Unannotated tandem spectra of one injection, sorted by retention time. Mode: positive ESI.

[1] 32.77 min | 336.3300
266.271|4; 301.339|34; 319.373|100

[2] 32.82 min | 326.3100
228.268|35; 267.292|100; 284.339|7; 308.300|11

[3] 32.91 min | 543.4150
253.134|5; 417.401|7; 458.458|4; 461.382|5; 467.513|5; 480.456|5; 483.357|11; 485.471|23; 487.325|33; 496.490|5; 498.654|5; 499.417|7; 500.362|41; 507.490|13; 508.344|14; 524.734|10; 525.479|100; 526.437|53

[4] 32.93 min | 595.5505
286.264|100; 519.619|36; 535.460|7; 537.503|9; 538.476|4; 553.507|4; 559.527|4; 560.366|4; 577.602|39; 578.512|8

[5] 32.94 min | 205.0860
163.969|100; 185.935|56; 205.088|93

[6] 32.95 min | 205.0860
149.157|100; 164.112|36; 187.193|25; 188.194|9

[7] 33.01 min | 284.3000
100.104|5; 155.935|4; 184.135|7; 211.205|7; 222.144|4; 223.078|4; 224.202|14; 225.278|6; 226.281|7; 227.099|4; 238.260|7; 239.206|13; 240.123|8; 249.303|8; 266.268|100; 267.186|57; 268.275|5; 279.005|4

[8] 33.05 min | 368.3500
298.350|60; 309.245|4; 310.348|24; 326.391|6; 340.409|95; 350.346|100; 351.295|12

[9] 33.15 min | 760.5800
184.038|100; 185.039|6; 281.159|9; 282.160|6; 283.065|6; 431.169|5; 504.268|7; 505.194|11; 575.483|8; 617.492|8; 619.697|7; 742.593|21; 743.694|26

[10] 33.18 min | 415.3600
149.062|5; 175.139|4; 271.314|5; 295.303|6; 338.359|48; 339.370|5; 355.348|8; 359.392|4; 369.443|5; 370.361|4; 379.440|39; 397.388|100; 398.399|22

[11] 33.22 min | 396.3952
337.337|7; 338.386|5; 360.350|13; 364.373|7; 378.431|100

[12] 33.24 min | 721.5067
184.020|79; 185.068|12; 437.235|12; 451.416|13; 533.536|17; 580.717|11; 597.587|14; 606.723|28; 610.452|16; 622.602|10; 623.602|53; 660.641|11; 661.639|10; 663.560|36; 685.718|20; 702.784|28; 703.604|100; 704.619|14

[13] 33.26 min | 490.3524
151.144|9; 329.276|15; 432.483|7; 455.223|15; 472.577|31; 473.446|100

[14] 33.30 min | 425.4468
323.402|7; 327.084|4; 351.422|5; 365.384|19; 367.450|13; 369.393|18; 370.395|5; 381.428|8; 384.473|5; 389.396|13; 397.462|7; 407.447|100; 408.439|39; 409.393|4

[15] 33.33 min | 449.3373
123.137|8; 307.380|4; 323.403|6; 375.426|4; 389.391|34; 391.438|10; 403.444|4; 413.456|14; 431.463|100; 432.378|13

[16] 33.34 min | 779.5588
184.073|100; 185.078|8; 638.483|20; 655.487|12

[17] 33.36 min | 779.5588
184.096|7; 390.411|10; 415.449|18; 416.353|18; 539.427|10; 638.645|66; 639.529|8; 655.805|21; 681.697|15; 685.668|9; 703.709|10; 719.683|13; 720.602|13; 721.728|33; 736.616|13; 743.715|11; 761.620|100; 762.609|18

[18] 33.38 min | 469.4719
339.359|5; 343.289|5; 349.319|5; 371.420|7; 383.348|5; 409.412|41; 410.333|9; 411.449|16; 413.413|11; 433.441|8; 441.523|5; 451.457|100; 452.498|57; 460.677|8; 461.442|10

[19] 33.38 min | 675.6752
95.085|4; 106.961|4; 109.978|4; 127.934|5; 184.073|100; 185.078|5; 189.242|5; 338.342|10; 343.131|5; 349.241|11; 357.976|4; 493.472|4; 615.197|6; 644.572|4

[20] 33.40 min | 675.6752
338.386|100; 615.495|5; 657.622|11; 658.551|6

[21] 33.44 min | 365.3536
347.414|100; 348.396|11

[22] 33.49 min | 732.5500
184.094|100; 591.683|4; 714.590|21; 715.697|8

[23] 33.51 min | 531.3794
369.391|5; 390.376|9; 405.412|5; 411.321|5; 419.470|8; 433.475|5; 455.287|7; 457.502|8; 471.271|15; 473.381|15; 474.213|5; 475.387|58; 486.497|8; 487.548|6; 496.664|5; 513.479|100; 514.382|25; 515.188|7

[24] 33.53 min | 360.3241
163.109|11; 169.021|6; 195.150|7; 197.178|9; 199.056|8; 247.005|5; 275.184|7; 281.284|5; 297.294|17; 301.246|18; 303.347|10; 305.300|10; 314.387|17; 315.269|37; 325.374|31; 342.398|100; 343.335|92; 344.214|7

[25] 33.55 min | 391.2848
71.102|14; 113.114|32; 148.987|87; 166.992|16; 261.021|20; 279.145|100

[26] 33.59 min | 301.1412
129.066|1; 133.102|2; 214.225|2; 240.232|5; 245.082|2; 282.317|2; 287.344|2; 301.141|100

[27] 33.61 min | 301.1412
133.070|6; 170.158|6; 171.135|7; 175.176|8; 179.029|6; 188.035|5; 189.211|5; 191.136|6; 199.148|14; 205.230|9; 213.008|8; 214.073|10; 241.237|12; 244.966|18; 257.319|6; 265.226|14; 283.296|100; 284.347|25

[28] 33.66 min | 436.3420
391.314|100; 418.489|12

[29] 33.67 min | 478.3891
337.410|5; 391.443|16; 402.345|5; 404.406|6; 415.499|5; 418.426|9; 419.416|12; 420.373|15; 432.428|5; 433.481|13; 434.664|9; 442.391|5; 443.496|7; 460.491|100; 461.457|54

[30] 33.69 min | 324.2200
109.134|5; 111.135|20; 139.177|5; 156.188|9; 181.197|4; 184.184|9; 198.224|13; 239.222|4; 240.289|19; 264.263|7; 265.271|6; 279.189|97; 289.354|53; 306.265|50; 307.377|100; 308.180|8

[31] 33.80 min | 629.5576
460.518|6; 490.538|45; 516.605|7; 517.547|100; 583.733|7; 611.619|8

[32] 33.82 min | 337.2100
95.067|6; 151.196|10; 165.184|8; 169.113|4; 179.137|4; 193.192|9; 249.233|6; 256.281|5; 277.295|14; 279.208|4; 281.346|5; 291.281|8; 295.316|10; 301.290|17; 302.286|10; 309.234|6; 319.345|100; 320.343|22

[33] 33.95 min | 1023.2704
517.424|37; 635.696|24; 781.516|29; 829.701|25; 877.008|29; 906.618|27; 909.882|38; 910.780|75; 911.649|23; 936.532|26; 947.669|35; 959.874|27; 963.171|39; 965.798|27; 980.420|37; 1004.866|42; 1005.834|100; 1006.849|33

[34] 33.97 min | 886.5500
184.151|4; 227.230|4; 255.291|5; 341.287|9; 342.366|11; 625.652|13; 626.683|100; 701.758|13; 799.745|10; 827.632|12; 829.013|4; 850.755|6; 868.689|60; 869.838|4

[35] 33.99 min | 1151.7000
681.885|23; 749.362|29; 843.123|24; 844.804|100; 877.690|29; 899.498|39; 917.947|25; 935.771|22; 1011.343|22; 1029.342|45; 1053.942|30; 1093.941|49; 1105.744|64; 1116.497|23; 1119.817|31; 1121.204|75; 1134.014|67; 1135.468|41

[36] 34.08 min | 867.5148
293.286|5; 311.303|7; 385.323|80; 483.364|8; 682.713|11; 695.683|22; 729.667|5; 767.665|5; 769.735|7; 780.815|6; 782.713|10; 793.437|7; 807.536|6; 808.584|18; 823.844|4; 831.648|6; 849.714|100; 850.770|9

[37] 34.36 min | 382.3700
354.434|100; 364.394|19; 365.302|5

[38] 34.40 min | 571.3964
254.222|11; 286.279|19; 311.339|10; 334.262|32; 335.290|19; 371.314|10; 419.084|21; 475.414|14; 511.432|16; 513.437|21; 514.375|12; 515.383|37; 525.438|11; 552.607|15; 553.528|100; 554.362|73; 557.574|29; 563.174|77

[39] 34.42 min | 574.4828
277.275|5; 279.207|72; 515.429|5; 539.532|8; 556.503|24; 557.509|100

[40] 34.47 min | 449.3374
123.078|11; 389.403|17; 391.475|13; 393.369|5; 403.413|10; 407.679|7; 419.515|8; 431.437|100; 432.129|10

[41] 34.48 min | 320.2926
95.031|1; 103.084|1; 110.059|1; 167.945|1; 233.949|1; 248.834|1; 250.768|1; 300.315|1; 302.214|1; 302.294|1; 304.805|1; 317.271|1; 320.292|100

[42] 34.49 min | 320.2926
101.088|7; 156.184|6; 178.049|7; 180.233|7; 189.151|6; 194.121|5; 197.057|5; 204.205|6; 208.232|7; 236.273|8; 246.280|10; 257.199|13; 260.307|12; 264.317|11; 301.269|11; 302.252|100; 303.255|33; 304.129|8

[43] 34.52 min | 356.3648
97.101|6; 284.331|100; 285.010|11; 285.336|8; 286.010|28; 287.005|15; 295.300|17; 300.327|42; 310.347|5; 328.357|8; 338.344|79; 338.374|63; 339.346|11

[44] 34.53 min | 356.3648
268.175|5; 269.165|5; 283.244|11; 296.182|9; 297.259|5; 298.287|9; 311.313|11; 312.230|5; 321.316|12; 328.369|7; 338.408|100; 339.313|48

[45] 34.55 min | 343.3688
199.026|8; 211.182|6; 217.253|10; 240.235|37; 241.234|7; 243.260|12; 244.881|7; 272.283|8; 283.255|11; 287.240|13; 298.263|7; 308.355|7; 312.338|13; 315.312|10; 316.268|7; 325.365|100; 326.282|52; 327.288|9

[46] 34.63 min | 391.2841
71.075|14; 113.085|35; 149.031|98; 167.025|21; 261.246|18; 279.154|100

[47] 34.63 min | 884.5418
122.130|4; 171.138|85; 184.073|100; 227.201|46; 229.832|5; 252.741|5; 283.264|98; 345.343|5; 396.720|4; 624.477|4; 792.225|4; 870.393|4

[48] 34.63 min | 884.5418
184.092|7; 227.235|21; 283.284|100; 623.616|9; 624.705|13; 682.255|8; 683.887|10; 699.680|20; 726.740|7; 779.783|8; 797.772|18; 824.818|22; 825.697|13; 848.843|8; 849.827|9; 866.695|93; 867.891|27; 876.441|12

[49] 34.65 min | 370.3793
101.060|15; 102.092|16; 109.102|10; 111.044|19; 129.055|19; 133.086|11; 147.066|6; 224.903|4; 231.178|4; 285.009|13; 311.313|9; 315.343|6; 353.362|100; 355.071|9

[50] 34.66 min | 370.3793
129.021|18; 147.058|20; 241.182|26; 245.263|5; 259.211|84; 268.326|5; 283.235|9; 311.321|5; 315.316|7; 335.393|6; 336.408|11; 353.383|100; 354.953|66

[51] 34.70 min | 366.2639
123.082|5; 240.283|6; 254.252|8; 268.335|6; 279.250|5; 282.340|8; 306.251|9; 307.234|11; 310.358|5; 320.329|10; 321.352|5; 324.382|11; 330.234|4; 331.360|11; 335.263|6; 347.372|9; 348.330|100; 349.295|32

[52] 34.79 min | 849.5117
293.358|9; 311.331|22; 383.375|6; 385.368|100; 465.500|10; 521.424|6; 621.726|7; 664.731|16; 695.702|11; 757.611|11; 762.744|9; 775.742|15; 789.766|8; 790.700|16; 793.637|6; 813.725|6; 831.689|80; 832.723|7

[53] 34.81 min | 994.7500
277.234|49; 278.247|37; 295.275|50; 296.222|34; 351.316|31; 517.436|31; 535.549|24; 536.455|31; 537.592|26; 627.570|26; 628.581|67; 629.611|100; 645.614|36; 646.606|81; 647.608|88; 664.612|26; 923.929|28; 977.874|46

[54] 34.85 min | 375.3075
207.198|100; 263.239|68; 319.286|18; 357.413|9

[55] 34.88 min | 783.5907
184.033|42; 185.191|7; 327.141|7; 364.308|12; 365.310|10; 401.385|4; 419.291|10; 420.386|20; 517.447|7; 642.578|34; 659.611|9; 685.673|5; 723.481|6; 724.686|21; 725.661|7; 747.735|10; 765.653|100; 766.739|6

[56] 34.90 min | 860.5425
184.093|9; 524.448|5; 673.649|5; 675.710|40; 719.686|11; 773.665|10; 799.490|7; 800.911|8; 801.640|57; 802.687|6; 806.795|6; 816.703|6; 817.638|4; 824.825|13; 842.745|100; 843.768|24

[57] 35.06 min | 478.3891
151.200|4; 300.360|100; 391.428|7; 418.412|5; 419.463|8; 420.397|8; 421.485|4; 423.409|4; 433.516|7; 442.433|7; 459.678|6; 460.487|66; 461.418|31

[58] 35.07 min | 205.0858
102.002|49; 105.018|50; 120.112|38; 120.117|41; 135.118|65; 163.968|100; 176.823|44; 205.084|72

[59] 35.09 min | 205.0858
121.121|10; 149.049|100; 164.152|23

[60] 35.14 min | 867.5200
119.086|5; 120.966|17; 125.000|6; 184.073|100; 185.077|11; 385.275|8; 386.277|6; 387.281|5; 408.259|5

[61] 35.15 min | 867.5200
385.311|13; 481.348|16; 482.341|25; 483.364|17; 505.357|21; 506.354|39; 507.353|26; 682.612|5; 695.665|7; 808.683|9; 809.705|4; 849.720|100

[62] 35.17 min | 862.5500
184.109|30; 509.399|26; 578.361|10; 677.636|43; 679.653|11; 708.737|9; 721.740|22; 750.848|16; 775.799|23; 782.660|9; 803.612|99; 804.823|11; 818.663|38; 819.672|26; 826.767|20; 844.638|100; 845.689|19; 853.300|11

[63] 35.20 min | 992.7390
277.278|37; 295.288|38; 333.320|15; 351.322|38; 489.520|12; 515.474|23; 517.482|20; 533.486|15; 535.484|30; 553.517|12; 627.644|87; 645.627|100; 663.623|23; 811.769|13; 903.845|13; 921.869|13; 939.916|15; 975.871|18

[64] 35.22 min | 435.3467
191.110|6; 225.178|8; 239.208|7; 253.269|15; 267.288|27; 281.253|46; 295.204|65; 309.226|87; 323.266|91; 337.294|83; 351.328|100; 365.324|81; 375.382|18; 379.326|72; 393.380|8; 399.374|9; 417.417|83; 418.382|5

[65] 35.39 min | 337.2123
109.116|14; 119.104|4; 133.083|8; 137.097|5; 147.167|6; 151.193|17; 153.170|5; 167.184|5; 235.299|8; 245.311|13; 261.307|5; 277.340|16; 291.326|7; 295.199|7; 302.342|5; 319.376|100

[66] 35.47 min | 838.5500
184.055|18; 653.670|65; 697.766|16; 740.796|5; 751.760|5; 778.742|6; 779.671|43; 780.700|5; 802.808|6; 820.692|100; 821.651|9

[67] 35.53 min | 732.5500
184.088|100; 714.717|11; 715.690|5

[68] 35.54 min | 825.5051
184.073|100; 185.077|13; 825.501|16

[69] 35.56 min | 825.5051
184.131|18; 269.228|5; 361.362|15; 385.420|15; 640.655|11; 666.773|6; 684.602|21; 687.665|4; 733.609|10; 751.657|9; 765.579|6; 766.726|12; 789.753|10; 807.690|100; 808.812|5

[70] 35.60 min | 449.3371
123.153|9; 140.168|5; 349.396|7; 361.339|4; 389.426|12; 391.457|8; 393.423|6; 395.659|4; 413.502|10; 431.482|100; 432.482|13

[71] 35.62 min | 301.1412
126.096|7; 177.223|5; 181.175|5; 189.185|14; 197.117|4; 237.248|9; 243.242|5; 263.770|7; 269.182|5; 283.302|100; 284.308|26

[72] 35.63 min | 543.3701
95.085|5; 109.102|5; 123.080|4; 123.118|5; 125.030|4; 146.982|24; 171.116|4; 321.985|4; 397.367|14; 450.330|5; 483.222|4; 487.291|7; 524.429|100; 525.430|31

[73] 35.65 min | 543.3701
358.393|5; 397.448|7; 427.522|6; 436.930|9; 467.507|8; 480.535|7; 483.313|17; 485.445|11; 487.470|15; 497.256|5; 499.563|6; 507.666|16; 508.614|17; 515.553|6; 524.529|33; 525.504|100; 526.446|38; 535.093|5

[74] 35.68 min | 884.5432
184.035|15; 372.242|7; 482.262|9; 606.403|9; 624.873|17; 699.600|24; 772.772|9; 797.628|23; 810.358|7; 820.838|9; 824.714|10; 825.684|14; 830.626|11; 831.683|8; 848.857|16; 864.814|9; 866.623|100; 867.655|25

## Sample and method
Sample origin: Mus musculus; MERS coronavirus
Mass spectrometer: LTQ Orbitrap Velos
Method: lipidomics LC-MS/MS positive mode, LTQ Orbitrap Velos, HSS T3
Treatment: icMERS-CoV MA1 infection, 5x10^6 pfu
Material: lung
Strain: C57BL/6J-hDPP4
Dose: 5x10^6 pfu
Time: day 7
Study: Mouse lung lipidome response to an icMERS coronavirus MM001
Keywords: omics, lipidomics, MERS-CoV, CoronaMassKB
